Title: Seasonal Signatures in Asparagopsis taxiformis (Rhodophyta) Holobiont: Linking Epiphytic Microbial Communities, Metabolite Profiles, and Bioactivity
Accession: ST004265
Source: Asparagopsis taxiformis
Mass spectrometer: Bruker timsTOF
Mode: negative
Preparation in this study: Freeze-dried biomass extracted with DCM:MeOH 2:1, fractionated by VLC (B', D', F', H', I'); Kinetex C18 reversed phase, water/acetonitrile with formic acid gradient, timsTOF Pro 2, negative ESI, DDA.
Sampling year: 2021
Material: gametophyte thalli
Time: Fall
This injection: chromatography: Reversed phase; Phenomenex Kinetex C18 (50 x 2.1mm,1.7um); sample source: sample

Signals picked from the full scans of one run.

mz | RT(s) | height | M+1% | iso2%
549.384 | 661 | 4.7e3 | 39 | -
452.018 | 661 | 4.4e3 | - | -
821.542 | 663 | 4.5e5 | 50 | 14
835.557 | 663 | 3.1e5 | 50 | 15
519.391 | 663 | 3.0e5 | - | -
811.513 | 663 | 9.4e4 | 52 | 42
775.536 | 663 | 3.3e4 | 52 | 15
648.312 | 663 | 2.4e4 | 31 | -
668.318 | 663 | 1.7e4 | 32 | -
662.328 | 663 | 1.2e4 | 34 | -
117.929 | 663 | 1.1e4 | - | -
306.200 | 663 | 1.0e4 | - | -
682.334 | 663 | 5.5e3 | - | -
525.311 | 663 | 4.2e3 | 41 | -
580.305 | 663 | 2.6e3 | - | -
855.463 | 663 | 2.6e3 | - | -
893.472 | 665 | 2.8e3 | 61 | -
116.929 | 666 | 9.7e4 | - | -
311.296 | 666 | 4.0e4 | - | -
172.843 | 666 | 2.9e3 | - | -
465.431 | 668 | 1.2e4 | 34 | -
114.934 | 668 | 5.6e3 | - | -
692.263 | 668 | 2.7e3 | - | -
564.345 | 669 | 5.8e3 | 39 | -
380.714 | 669 | 4.9e3 | - | -
691.581 | 669 | 3.5e3 | - | -
118.918 | 670 | 1.6e4 | - | -
127.001 | 670 | 3.9e3 | - | -
118.927 | 670 | 3.7e3 | - | -
434.309 | 671 | 2.4e4 | 28 | -
337.312 | 671 | 7.3e3 | - | -
343.020 | 671 | 3.2e3 | - | -
737.593 | 672 | 3.7e3 | - | -
320.998 | 674 | 3.7e3 | - | -
130.944 | 675 | 4.7e3 | - | -
351.203 | 675 | 3.6e3 | - | -
679.277 | 680 | 2.6e3 | - | -
282.280 | 682 | 4.9e4 | 20 | -
353.342 | 682 | 1.1e4 | 28 | -
672.272 | 682 | 9.9e3 | 30 | -
